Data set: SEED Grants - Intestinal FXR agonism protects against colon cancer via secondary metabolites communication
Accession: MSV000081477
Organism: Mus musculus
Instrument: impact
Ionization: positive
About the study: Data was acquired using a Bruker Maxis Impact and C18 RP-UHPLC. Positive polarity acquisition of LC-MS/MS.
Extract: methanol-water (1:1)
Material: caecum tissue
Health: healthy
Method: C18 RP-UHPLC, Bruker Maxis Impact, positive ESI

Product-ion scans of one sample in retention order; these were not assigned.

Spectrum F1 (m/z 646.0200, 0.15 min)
> 175.0339[11]
> 262.8920[5]
> 286.8947[5]
> 290.9809[5]
> 337.1086[5]
> 355.0308[4]
> 416.1867[5]
> 463.9806[9]
> 490.9717[5]
> 503.0144[4]
> 517.7976[5]
> 559.8700[5]
> 593.9726[5]
> 644.0101[100]

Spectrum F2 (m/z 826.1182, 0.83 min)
> 146.0591[2]
> 188.0703[30]
> 189.0730[3]
> 205.0968[8]
> 206.1020[1]
> 540.0085[2]
> 622.0288[100]
> 623.0311[13]
> 624.0324[2]

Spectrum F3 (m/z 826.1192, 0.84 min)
> 146.0594[2]
> 159.0916[1]
> 188.0701[31]
> 189.0733[3]
> 205.0959[9]
> 206.1025[1]
> 227.0788[1]
> 540.0082[2]
> 622.0285[100]
> 623.0332[13]
> 624.0338[1]

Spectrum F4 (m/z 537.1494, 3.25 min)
> 97.0271[3]
> 109.0281[3]
> 110.0723[5]
> 120.0831[3]
> 127.0373[3]
> 145.0522[3]
> 165.0653[3]
> 203.1184[2]
> 207.1086[3]
> 229.1161[3]
> 251.1001[3]
> 279.0941[3]
> 348.0856[60]
> 349.0931[9]
> 350.0908[3]
> 365.1038[7]
> 371.4134[3]
> 374.0652[26]
> 375.0651[4]
> 390.0403[34]
> 391.0433[7]
> 393.1074[3]
> 408.0529[100]
> 409.0563[18]
> 410.0568[8]
> 445.0789[3]
> 453.2159[4]
> 499.1065[3]

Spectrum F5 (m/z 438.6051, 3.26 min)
> 110.0725[7]
> 136.0741[7]
> 162.0756[11]
> 167.0714[10]
> 185.0939[6]
> 199.1047[7]
> 201.0563[37]
> 213.1243[7]
> 219.1157[6]
> 239.1074[6]
> 256.0593[22]
> 282.1325[6]
> 300.1068[7]
> 309.1377[6]
> 323.0915[24]
> 324.0905[9]
> 348.0865[100]
> 349.0847[16]
> 374.0626[50]
> 375.0711[7]
> 390.0461[28]
> 391.0412[11]
> 392.0760[32]
> 393.0754[6]
> 403.1075[6]
> 408.0559[21]
> 422.1618[17]
> 423.1668[6]

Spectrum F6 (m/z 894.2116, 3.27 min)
> 145.0495[1]
> 348.0868[15]
> 349.0896[2]
> 374.0661[5]
> 375.0674[1]
> 390.0431[9]
> 391.0479[2]
> 408.0533[100]
> 409.0565[24]
> 410.0560[7]
> 411.0584[1]
> 552.0963[13]
> 553.0978[4]
> 554.0928[2]
> 570.1096[3]
> 714.1503[6]
> 715.1508[3]
> 732.1600[35]
> 733.1624[11]
> 734.1638[4]
> 876.2073[2]
> 877.2013[1]
> 894.2101[43]

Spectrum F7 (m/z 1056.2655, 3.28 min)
> 145.0498[3]
> 163.0584[3]
> 183.0841[3]
> 348.0817[5]
> 390.0460[13]
> 391.0462[3]
> 408.0525[100]
> 409.0526[24]
> 410.0583[8]
> 534.0790[3]
> 552.0934[24]
> 553.0956[6]
> 570.1107[7]
> 696.1496[3]
> 714.1472[30]
> 715.1550[5]
> 716.1531[7]
> 732.1661[4]
> 876.1991[36]
> 877.2131[13]
> 894.2136[14]
> 895.2108[6]
> 896.2178[8]
> 1020.2333[3]
> 1038.2499[11]
> 1039.2798[7]
> 1040.2600[4]
> 1056.2606[47]

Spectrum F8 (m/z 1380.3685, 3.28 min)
> 374.0668[4]
> 390.0439[33]
> 391.0389[9]
> 408.0531[18]
> 409.0525[8]
> 534.0845[14]
> 552.0957[23]
> 553.0970[8]
> 714.1484[100]
> 715.1511[45]
> 716.1570[13]
> 717.1552[4]
> 858.1912[4]
> 876.1987[67]
> 877.2076[22]
> 878.1943[7]
> 879.2194[6]
> 895.2068[6]
> 896.2280[8]
> 1038.2554[31]
> 1039.2584[13]
> 1040.2660[9]
> 1058.2720[4]
> 1200.3123[13]
> 1201.3163[11]
> 1362.3612[8]
> 1364.3707[5]
> 1380.3624[58]

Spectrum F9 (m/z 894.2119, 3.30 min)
> 145.0497[1]
> 348.0856[13]
> 349.0890[3]
> 374.0647[6]
> 375.0704[1]
> 390.0426[11]
> 391.0461[2]
> 408.0533[100]
> 409.0573[20]
> 410.0543[5]
> 552.0956[15]
> 553.0986[5]
> 554.0980[2]
> 570.1063[2]
> 714.1501[5]
> 715.1502[2]
> 732.1608[23]
> 733.1631[9]
> 734.1735[13]
> 735.1754[2]
> 876.1995[2]
> 877.2018[1]
> 894.2127[32]

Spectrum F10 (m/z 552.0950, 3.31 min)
> 116.0723[10]
> 157.0988[9]
> 161.0202[8]
> 164.0757[8]
> 184.1284[7]
> 216.9775[14]
> 295.1390[8]
> 298.1960[9]
> 304.1297[9]
> 318.1776[10]
> 348.0851[86]
> 349.0897[19]
> 351.7208[8]
> 374.0685[50]
> 375.0849[16]
> 390.0454[100]
> 391.0435[25]
> 392.0401[8]
> 392.0697[10]
> 393.1479[11]
> 408.0554[70]
> 409.0584[30]
> 439.0557[9]
> 510.8818[8]
> 536.1131[11]
> 550.2750[17]
> 550.3238[10]
> 552.0925[62]

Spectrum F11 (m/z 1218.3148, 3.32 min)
> 390.0419[25]
> 391.0471[5]
> 392.0407[2]
> 408.0536[13]
> 409.0542[2]
> 534.0854[18]
> 535.0862[6]
> 536.0851[2]
> 552.0944[23]
> 553.0972[6]
> 696.1380[3]
> 714.1474[100]
> 715.1506[34]
> 716.1507[12]
> 717.1572[2]
> 840.1768[1]
> 858.1920[3]
> 876.2006[54]
> 877.2029[25]
> 878.2028[8]
> 879.2112[2]
> 1038.2524[18]
> 1039.2543[10]
> 1040.2611[4]
> 1200.3099[5]
> 1201.3105[3]
> 1202.3113[1]
> 1218.3175[56]

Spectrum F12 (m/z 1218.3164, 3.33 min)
> 374.0668[2]
> 390.0432[32]
> 391.0447[6]
> 408.0529[10]
> 409.0552[3]
> 534.0862[26]
> 535.0873[6]
> 536.0874[3]
> 552.0955[25]
> 553.1020[7]
> 570.1080[2]
> 696.1391[4]
> 697.1426[2]
> 714.1484[100]
> 715.1537[39]
> 716.1539[9]
> 858.1970[3]
> 859.1935[2]
> 876.2030[57]
> 877.2051[23]
> 878.2082[8]
> 1038.2531[17]
> 1039.2533[9]
> 1040.2599[4]
> 1200.3019[7]
> 1201.3131[3]
> 1202.3115[2]
> 1218.3153[46]

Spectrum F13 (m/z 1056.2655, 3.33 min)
> 348.0872[9]
> 374.0678[13]
> 390.0437[30]
> 391.0468[9]
> 408.0529[100]
> 409.0565[25]
> 410.0550[13]
> 552.0962[76]
> 553.1005[20]
> 554.1067[6]
> 570.1027[10]
> 696.1357[9]
> 714.1509[53]
> 715.1520[18]
> 716.1596[6]
> 732.1576[7]
> 840.1771[24]
> 841.1876[8]
> 858.1907[10]
> 876.2004[92]
> 877.2054[36]
> 878.2078[11]
> 894.2086[17]
> 895.2027[7]
> 896.2264[10]
> 1038.2484[17]
> 1039.2441[7]
> 1056.2642[69]

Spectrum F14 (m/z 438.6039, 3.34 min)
> 113.0674[7]
> 120.0778[8]
> 132.1035[7]
> 147.0493[10]
> 157.0625[7]
> 185.1677[11]
> 204.1021[14]
> 250.0971[13]
> 253.0886[9]
> 257.1273[13]
> 299.1332[9]
> 305.1122[7]
> 326.2105[9]
> 336.0310[7]
> 345.1131[7]
> 348.0853[100]
> 349.0909[36]
> 350.0894[9]
> 365.1415[7]
> 374.0663[84]
> 375.0648[30]
> 390.0421[37]
> 391.0532[10]
> 408.0510[71]
> 409.0609[11]
> 410.0550[14]
> 422.1973[8]
> 436.2428[7]

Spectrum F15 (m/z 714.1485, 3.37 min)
> 129.1014[6]
> 147.0493[5]
> 225.1331[6]
> 282.1385[7]
> 289.0910[5]
> 348.0852[45]
> 349.0870[13]
> 351.6986[6]
> 374.0647[27]
> 390.0417[51]
> 391.0437[14]
> 392.0750[32]
> 408.0526[100]
> 409.0561[35]
> 410.0657[6]
> 423.0913[9]
> 476.1134[6]
> 498.5789[6]
> 498.6729[6]
> 536.1151[27]
> 552.0916[8]
> 562.1132[5]
> 572.2552[6]
> 585.1383[14]
> 607.5750[6]
> 656.1565[7]
> 698.1607[5]
> 714.1479[27]

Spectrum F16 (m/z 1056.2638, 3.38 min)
> 348.0894[2]
> 374.0669[4]
> 390.0430[38]
> 391.0461[8]
> 392.0404[3]
> 408.0522[13]
> 409.0589[3]
> 410.0544[2]
> 534.0852[27]
> 535.0877[8]
> 536.0874[4]
> 552.0955[27]
> 553.0976[7]
> 554.0945[2]
> 570.1075[1]
> 696.1364[5]
> 697.1425[2]
> 714.1486[100]
> 715.1510[31]
> 716.1526[10]
> 717.1500[2]
> 858.1862[3]
> 876.1996[35]
> 877.2052[13]
> 878.2128[4]
> 1038.2545[5]
> 1039.2584[2]
> 1056.2625[49]

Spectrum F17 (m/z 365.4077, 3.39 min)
> 111.0094[12]
> 120.0843[31]
> 128.9848[16]
> 145.0823[11]
> 146.0531[13]
> 150.0805[15]
> 157.0961[11]
> 158.9961[15]
> 166.0853[13]
> 177.0052[12]
> 185.0145[15]
> 191.0254[15]
> 191.1205[12]
> 198.1191[12]
> 212.0402[11]
> 221.0287[16]
> 239.0420[18]
> 243.0209[12]
> 257.0489[14]
> 269.1275[16]
> 291.1343[17]
> 297.0495[12]
> 311.1990[12]
> 320.0660[12]
> 321.1051[15]
> 348.0876[100]
> 349.0854[15]
> 359.0971[13]

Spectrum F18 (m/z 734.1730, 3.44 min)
> 348.0865[44]
> 349.0890[11]
> 350.0938[1]
> 374.0660[17]
> 375.0674[3]
> 390.0429[12]
> 391.0487[4]
> 408.0531[100]
> 409.0561[23]
> 410.0528[7]
> 411.0521[1]
> 552.0964[6]
> 553.0980[1]
> 554.0948[1]
> 714.1497[2]
> 732.1592[19]
> 734.1702[10]

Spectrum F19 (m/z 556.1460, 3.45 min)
> 149.0977[4]
> 162.0551[4]
> 167.0829[4]
> 180.1048[4]
> 285.1534[5]
> 290.0999[4]
> 325.0758[4]
> 333.0788[3]
> 344.1724[4]
> 348.0869[65]
> 349.0881[23]
> 350.0917[3]
> 352.1297[5]
> 356.1170[4]
> 362.1579[4]
> 374.0023[4]
> 374.0687[40]
> 375.0721[14]
> 376.0703[4]
> 390.0602[5]
> 392.0258[4]
> 392.0753[100]
> 393.0793[42]
> 394.0829[8]
> 408.0521[5]
> 409.4085[4]
> 494.1133[4]
> 556.1413[57]

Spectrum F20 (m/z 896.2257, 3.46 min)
> 348.0865[7]
> 374.0645[8]
> 375.0708[2]
> 390.0430[96]
> 391.0450[20]
> 392.0455[8]
> 408.0538[30]
> 409.0569[7]
> 410.0520[3]
> 474.0624[1]
> 534.0858[54]
> 535.0889[13]
> 536.0828[6]
> 537.0847[1]
> 552.0950[39]
> 553.1002[11]
> 554.1023[3]
> 570.1097[1]
> 696.1335[5]
> 697.1477[2]
> 698.1419[2]
> 714.1483[100]
> 715.1511[42]
> 716.1558[13]
> 717.1544[3]
> 876.1972[2]
> 894.2084[12]
> 896.2267[76]

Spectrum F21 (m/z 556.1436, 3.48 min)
> 120.0807[3]
> 187.0808[2]
> 188.0712[3]
> 216.0987[2]
> 232.1035[2]
> 259.0246[2]
> 283.1358[2]
> 294.0272[2]
> 312.1638[2]
> 323.1109[2]
> 324.1195[2]
> 348.0858[60]
> 349.0878[6]
> 350.0887[4]
> 351.0936[2]
> 355.1333[2]
> 370.1302[2]
> 374.0662[33]
> 375.0699[6]
> 390.0438[3]
> 392.0767[100]
> 393.0809[25]
> 451.2244[2]
> 472.1305[2]
> 537.1136[2]
> 540.1404[4]
> 554.1298[20]
> 556.1428[30]

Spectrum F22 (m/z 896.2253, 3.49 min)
> 145.0487[2]
> 348.0851[8]
> 374.0656[9]
> 375.0620[2]
> 390.0422[100]
> 391.0445[24]
> 392.0432[7]
> 393.0363[2]
> 408.0531[35]
> 409.0537[10]
> 410.0511[4]
> 474.0658[2]
> 534.0833[49]
> 535.0867[15]
> 536.0856[5]
> 537.0873[2]
> 552.0953[45]
> 553.0972[15]
> 554.0944[5]
> 570.1039[3]
> 696.1357[6]
> 697.1410[2]
> 714.1472[95]
> 715.1511[24]
> 716.1504[15]
> 876.1798[2]
> 894.2070[12]
> 896.2248[49]

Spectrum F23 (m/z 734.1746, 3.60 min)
> 348.0864[12]
> 349.0884[2]
> 374.0653[8]
> 375.0676[2]
> 390.0424[100]
> 391.0460[24]
> 392.0433[6]
> 408.0533[25]
> 409.0565[5]
> 410.0518[1]
> 474.0645[3]
> 534.0833[23]
> 535.0883[6]
> 536.0868[2]
> 552.0961[18]
> 553.0970[6]
> 554.0949[2]
> 734.1744[41]

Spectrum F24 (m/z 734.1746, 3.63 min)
> 302.0818[1]
> 348.0862[33]
> 349.0899[7]
> 374.0651[32]
> 375.0689[6]
> 390.0424[100]
> 391.0452[23]
> 392.0422[8]
> 408.0533[78]
> 409.0563[17]
> 410.0523[6]
> 411.0518[1]
> 474.0666[2]
> 534.0851[15]
> 535.0877[5]
> 536.0867[1]
> 552.0959[25]
> 553.0982[7]
> 554.0982[2]
> 672.1392[1]
> 714.1477[6]
> 715.1549[2]
> 716.1547[1]
> 732.1599[15]
> 734.1739[36]

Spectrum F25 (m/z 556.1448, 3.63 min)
> 120.0827[8]
> 175.1070[6]
> 181.1013[9]
> 189.0652[6]
> 199.1826[5]
> 261.0855[5]
> 287.1447[7]
> 302.1021[5]
> 348.0864[61]
> 349.0877[31]
> 374.0656[100]
> 375.0700[19]
> 376.0708[13]
> 390.0434[19]
> 391.0559[6]
> 392.0762[66]
> 392.1730[5]
> 393.0819[18]
> 409.0558[8]
> 410.0538[5]
> 434.0922[8]
> 494.1074[25]
> 495.1223[5]
> 536.1160[16]
> 537.1337[6]
> 540.3457[6]
> 554.1255[83]
> 556.1446[78]

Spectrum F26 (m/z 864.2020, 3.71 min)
> 146.0605[3]
> 181.0498[4]
> 182.0810[4]
> 226.1216[5]
> 293.0891[3]
> 301.1533[5]
> 348.0823[4]
> 357.2092[3]
> 374.0674[9]
> 390.0432[56]
> 391.0465[5]
> 408.0537[19]
> 535.0914[4]
> 552.0962[100]
> 553.0984[31]
> 554.1004[9]
> 555.1040[3]
> 570.0995[5]
> 608.7833[4]
> 696.1518[5]
> 714.1473[61]
> 715.1528[19]
> 716.1551[5]
> 828.1720[3]
> 829.1776[4]
> 846.1838[17]
> 862.3159[7]
> 864.2053[60]

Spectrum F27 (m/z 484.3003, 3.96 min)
> 84.0830[8]
> 110.0719[11]
> 119.0840[9]
> 123.0817[9]
> 133.1015[11]
> 137.0965[9]
> 142.0490[9]
> 150.0524[10]
> 156.0755[11]
> 157.0743[9]
> 157.0965[10]
> 171.1186[11]
> 185.0842[9]
> 193.1216[9]
> 195.1161[9]
> 199.0857[8]
> 211.1422[9]
> 225.1739[10]
> 271.1131[9]
> 285.1746[13]
> 287.1995[13]
> 351.0923[8]
> 438.3122[9]
> 464.2751[9]
> 466.2909[11]
> 468.3134[13]
> 482.2852[25]
> 484.3022[100]

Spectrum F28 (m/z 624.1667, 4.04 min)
> 289.9436[1]
> 331.9555[1]
> 351.9604[1]
> 393.9704[3]
> 413.9765[2]
> 415.9714[2]
> 455.9865[3]
> 475.9918[3]
> 477.9869[5]
> 540.0059[12]
> 541.0115[2]
> 558.0146[4]
> 622.0282[100]

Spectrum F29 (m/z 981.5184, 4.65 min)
> 86.0948[30]
> 110.0702[17]
> 120.0810[22]
> 143.1157[41]
> 168.0625[9]
> 169.0960[24]
> 171.1118[100]
> 171.1526[8]
> 172.1143[10]
> 239.1714[9]
> 244.1660[18]
> 268.1626[22]
> 284.1965[25]
> 350.2130[8]
> 358.2029[15]
> 451.2450[10]
> 472.2485[16]
> 633.2939[11]
> 655.8181[8]
> 689.3366[14]
> 690.8430[8]
> 699.4088[10]
> 770.4359[9]
> 910.4764[11]
> 910.7283[12]
> 911.2235[9]
> 938.9820[10]
> 981.5171[47]

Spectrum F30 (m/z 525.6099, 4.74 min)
> 150.0948[6]
> 199.1419[8]
> 213.0968[7]
> 269.1862[7]
> 271.0779[7]
> 286.0863[6]
> 287.0687[11]
> 302.0803[9]
> 304.0942[23]
> 321.0688[7]
> 329.0654[7]
> 330.0793[13]
> 331.0766[21]
> 347.0690[7]
> 348.0856[64]
> 349.0877[28]
> 350.0874[6]
> 352.0700[100]
> 353.0718[11]
> 483.2627[6]
> 486.3803[10]
> 495.1115[8]
> 503.6100[11]
> 504.3877[8]
> 505.4001[6]
> 506.7833[6]
> 523.4009[6]
> 525.6052[24]

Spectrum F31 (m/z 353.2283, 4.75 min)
> 101.1095[5]
> 110.0888[4]
> 118.0858[4]
> 119.0851[5]
> 259.0794[6]
> 275.0821[6]
> 279.0615[8]
> 286.0872[4]
> 287.0710[17]
> 287.1985[5]
> 288.0726[8]
> 290.0798[5]
> 298.0781[5]
> 302.0758[9]
> 303.0734[13]
> 304.0924[10]
> 320.0659[5]
> 321.0727[16]
> 329.0710[15]
> 330.0807[4]
> 331.0543[5]
> 331.0832[6]
> 332.0688[5]
> 335.2737[5]
> 341.0734[4]
> 348.0846[100]
> 349.0861[33]
> 351.2080[6]

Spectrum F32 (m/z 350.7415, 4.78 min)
> 91.0576[10]
> 117.0694[10]
> 123.0867[10]
> 130.0771[9]
> 173.1340[8]
> 176.1146[10]
> 177.0518[9]
> 187.0803[10]
> 191.0859[10]
> 193.9838[10]
> 200.1422[10]
> 206.0981[8]
> 214.9454[9]
> 217.0886[9]
> 234.0589[8]
> 257.1551[8]
> 287.0719[16]
> 302.0796[10]
> 303.0703[8]
> 304.1050[12]
> 316.1835[8]
> 329.0725[24]
> 330.0728[16]
> 348.0884[100]
> 348.2384[11]
> 349.0851[42]
> 349.2001[12]
> 350.7376[9]

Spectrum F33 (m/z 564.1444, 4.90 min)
> 446.1181[3]
> 491.1086[1]
> 503.1372[3]
> 504.1354[1]
> 505.1318[54]
> 506.1344[15]
> 507.1362[3]
> 562.1483[6]
> 564.1445[100]

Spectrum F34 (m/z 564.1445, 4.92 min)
> 446.1175[6]
> 447.1216[1]
> 503.1368[4]
> 504.1400[1]
> 505.1302[70]
> 506.1349[22]
> 507.1355[4]
> 562.1513[4]
> 564.1439[100]

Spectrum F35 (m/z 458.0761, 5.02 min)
> 145.0989[4]
> 147.1157[3]
> 159.1208[4]
> 161.1306[4]
> 173.0560[3]
> 175.1483[5]
> 177.1316[3]
> 189.1643[3]
> 201.1651[4]
> 207.1369[4]
> 215.1441[3]
> 235.1133[3]
> 287.0695[11]
> 288.0736[3]
> 303.0657[3]
> 332.0685[10]
> 352.0661[3]
> 364.0556[38]
> 365.0624[5]
> 366.0634[4]
> 390.0427[100]
> 391.0427[21]
> 392.0391[6]
> 395.3294[3]
> 412.2944[3]
> 423.3297[5]
> 427.0775[4]
> 456.3052[5]

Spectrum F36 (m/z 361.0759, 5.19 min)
> 274.0843[1]
> 276.1014[1]
> 286.0844[2]
> 287.0698[2]
> 302.0818[6]
> 303.0847[2]
> 304.0954[7]
> 305.0999[1]
> 312.0663[1]
> 320.0921[2]
> 328.0592[4]
> 329.0617[1]
> 330.0757[5]
> 331.0780[1]
> 346.0712[2]
> 348.0859[100]
> 349.0894[18]
> 350.0904[2]
> 361.0757[3]

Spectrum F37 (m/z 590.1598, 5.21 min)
> 472.1352[2]
> 473.1360[1]
> 517.1321[1]
> 529.1530[3]
> 530.1556[1]
> 531.1465[47]
> 532.1494[13]
> 533.1542[3]
> 588.1644[5]
> 590.1597[100]

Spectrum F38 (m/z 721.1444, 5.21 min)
> 109.1017[5]
> 125.0625[4]
> 129.1048[4]
> 130.0662[6]
> 131.0823[4]
> 172.0956[4]
> 199.0835[6]
> 215.1358[4]
> 217.1010[6]
> 257.0192[4]
> 266.1146[4]
> 337.1002[6]
> 348.0895[12]
> 374.0650[100]
> 375.0734[21]
> 375.1898[5]
> 376.0896[5]
> 401.2127[4]
> 409.1610[28]
> 427.1847[6]
> 427.7350[4]
> 489.2422[5]
> 518.2853[4]
> 552.5624[4]
> 590.1654[17]
> 591.1508[4]
> 677.1581[6]
> 721.1435[95]

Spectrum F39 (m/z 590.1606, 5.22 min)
> 472.1336[4]
> 473.1369[1]
> 517.1292[1]
> 518.1360[1]
> 529.1510[3]
> 530.1562[1]
> 531.1467[54]
> 532.1504[19]
> 533.1505[3]
> 588.1658[6]
> 590.1599[100]

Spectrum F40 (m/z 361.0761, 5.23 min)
> 91.0491[1]
> 207.1146[1]
> 209.1342[1]
> 226.0473[1]
> 257.0811[1]
> 260.0791[1]
> 261.0771[1]
> 274.0871[1]
> 286.0971[2]
> 287.0699[2]
> 302.0784[4]
> 303.0876[2]
> 304.0969[8]
> 312.0659[1]
> 328.0617[5]
> 330.0727[5]
> 331.0780[2]
> 346.0744[2]
> 348.0860[100]
> 348.3042[1]
> 349.0876[22]
> 350.0998[2]
> 361.0752[4]

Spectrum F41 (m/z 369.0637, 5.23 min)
> 105.0669[2]
> 117.0703[1]
> 121.0610[1]
> 147.0851[2]
> 157.0967[2]
> 200.1718[1]
> 229.1664[2]
> 249.1043[2]
> 252.9907[2]
> 276.0957[2]
> 286.0718[3]
> 286.0985[2]
> 287.0717[4]
> 297.9892[2]
> 301.0702[2]
> 302.0778[3]
> 304.0970[9]
> 305.1098[1]
> 344.0316[5]
> 346.0546[3]
> 348.0858[100]
> 349.0890[20]
> 350.0933[3]
> 352.0710[3]
> 353.1967[2]
> 354.0778[1]
> 362.0339[2]
> 364.0648[3]

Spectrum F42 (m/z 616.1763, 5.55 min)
> 498.1496[3]
> 499.1538[1]
> 543.1464[1]
> 544.1517[1]
> 555.1667[3]
> 556.1627[1]
> 557.1629[46]
> 558.1659[16]
> 559.1702[3]
> 614.1791[6]
> 616.1756[100]

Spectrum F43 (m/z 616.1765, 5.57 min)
> 498.1493[3]
> 499.1502[1]
> 543.1453[1]
> 555.1632[3]
> 556.1710[2]
> 557.1628[50]
> 558.1660[17]
> 559.1677[3]
> 614.1819[6]
> 616.1757[100]

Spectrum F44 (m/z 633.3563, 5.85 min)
> 91.0526[6]
> 100.0811[7]
> 106.0695[8]
> 107.0856[6]
> 122.0378[6]
> 129.1050[6]
> 144.1004[9]
> 148.1016[6]
> 158.1078[9]
> 159.1173[8]
> 183.1138[10]
> 213.1684[6]
> 242.1384[13]
> 245.0495[6]
> 247.0816[7]
> 252.2159[7]
> 260.9630[6]
> 274.1093[8]
> 337.2310[6]
> 351.1652[6]
> 377.2896[6]
> 400.1126[7]
> 411.2494[8]
> 411.3117[7]
> 443.8784[7]
> 504.3052[8]
> 631.3882[9]
> 633.3562[100]

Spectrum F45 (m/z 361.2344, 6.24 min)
> 95.0554[20]
> 96.9394[20]
> 109.1012[16]
> 115.0820[22]
> 117.0677[25]
> 123.0414[15]
> 123.1137[16]
> 128.0618[21]
> 133.1001[17]
> 135.0779[23]
> 136.0840[20]
> 157.8940[17]
> 161.0932[17]
> 163.9826[16]
> 175.0753[21]
> 175.1118[33]
> 175.1534[16]
> 180.1027[27]
> 181.1026[31]
> 189.0462[15]
> 199.0383[18]
> 264.9745[16]
> 300.9908[18]
> 312.3776[17]
> 316.3029[100]
> 348.0733[17]
> 359.2088[21]
> 361.2372[16]

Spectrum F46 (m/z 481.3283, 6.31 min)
> 93.0706[6]
> 113.0963[4]
> 120.0808[3]
> 139.0844[3]
> 145.0964[3]
> 149.1336[3]
> 171.1202[4]
> 173.9907[3]
> 183.1152[5]
> 184.0765[3]
> 217.1243[2]
> 223.0206[2]
> 228.1697[3]
> 252.9862[3]
> 259.1777[3]
> 291.3351[3]
> 306.2755[3]
> 316.2845[3]
> 327.1035[3]
> 333.2941[3]
> 337.2337[4]
> 351.1639[3]
> 355.1950[3]
> 394.1880[3]
> 442.2496[3]
> 463.3181[3]
> 465.3604[3]
> 481.3290[100]

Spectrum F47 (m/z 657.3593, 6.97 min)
> 98.9845[95]
> 99.0451[8]
> 107.0865[8]
> 109.0278[35]
> 123.0467[9]
> 127.0363[18]
> 128.0415[8]
> 140.9946[8]
> 155.0122[26]
> 163.0571[8]
> 171.0059[24]
> 173.0219[48]
> 183.0031[20]
> 199.0634[10]
> 207.0061[100]
> 218.0825[9]
> 225.0147[39]
> 227.0261[9]
> 229.1933[9]
> 243.0252[33]
> 245.0455[8]
> 281.0405[28]
> 299.0483[13]
> 317.0615[65]
> 357.2265[9]
> 390.7148[8]
> 524.6641[10]
> 655.3938[13]

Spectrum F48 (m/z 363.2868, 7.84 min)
> 128.9834[28]
> 131.0003[40]
> 132.9933[35]
> 140.9847[100]
> 142.9816[98]
> 149.0107[34]
> 153.9922[34]
> 155.0011[49]
> 155.9877[40]
> 157.0158[61]
> 158.9950[49]
> 161.0102[49]
> 163.0050[35]
> 167.0004[71]
> 168.9931[55]
> 170.9964[48]
> 174.9935[31]
> 177.0226[44]
> 181.0149[32]
> 182.9945[45]
> 185.0098[71]
> 189.0072[73]
> 191.0003[48]
> 209.0092[39]
> 211.0241[29]
> 223.0251[43]
> 361.2077[29]
> 363.2892[70]

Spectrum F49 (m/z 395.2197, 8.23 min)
> 116.9828[19]
> 130.9988[21]
> 134.9956[9]
> 142.9989[10]
> 145.0161[11]
> 146.9924[11]
> 148.9611[26]
> 156.9783[15]
> 157.0162[11]
> 158.9962[14]
> 161.0076[13]
> 170.9952[36]
> 173.0095[28]
> 174.9897[100]
> 176.9856[22]
> 177.0059[26]
> 181.0489[10]
> 185.0100[18]
> 189.0062[81]
> 191.0012[19]
> 191.0188[21]
> 195.0659[9]
> 199.0279[11]
> 203.0216[20]
> 209.0841[11]
> 213.0446[10]
> 313.1703[12]
> 367.1984[15]

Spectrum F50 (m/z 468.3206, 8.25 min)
> 104.0490[1]
> 172.0486[13]
> 173.0572[6]
> 174.0653[2]
> 174.9899[1]
> 187.0355[1]
> 190.0587[2]
> 190.1686[1]
> 191.1070[1]
> 192.1082[1]
> 212.8948[1]
> 213.0916[6]
> 214.0908[3]
> 218.1571[1]
> 222.8730[1]
> 228.8850[1]
> 244.8868[1]
> 249.1845[1]
> 259.0961[1]
> 283.1662[1]
> 317.0235[1]
> 319.2588[33]
> 320.2666[6]
> 320.9876[1]
> 365.2216[1]
> 430.3422[1]
> 453.2985[2]
> 468.3211[100]

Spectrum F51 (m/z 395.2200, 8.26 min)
> 116.9823[38]
> 118.9793[23]
> 131.0009[30]
> 145.0168[24]
> 148.9615[35]
> 156.9799[30]
> 157.0148[27]
> 158.9955[26]
> 161.0097[22]
> 170.9943[34]
> 173.0111[38]
> 174.9904[97]
> 175.0242[17]
> 176.9829[41]
> 177.0066[71]
> 181.0546[23]
> 185.0078[31]
> 187.0272[21]
> 189.0048[100]
> 191.0052[33]
> 195.0657[24]
> 199.0282[18]
> 203.0216[46]
> 209.0849[22]
> 213.0404[16]
> 227.0577[24]
> 327.1636[18]
> 367.1993[32]
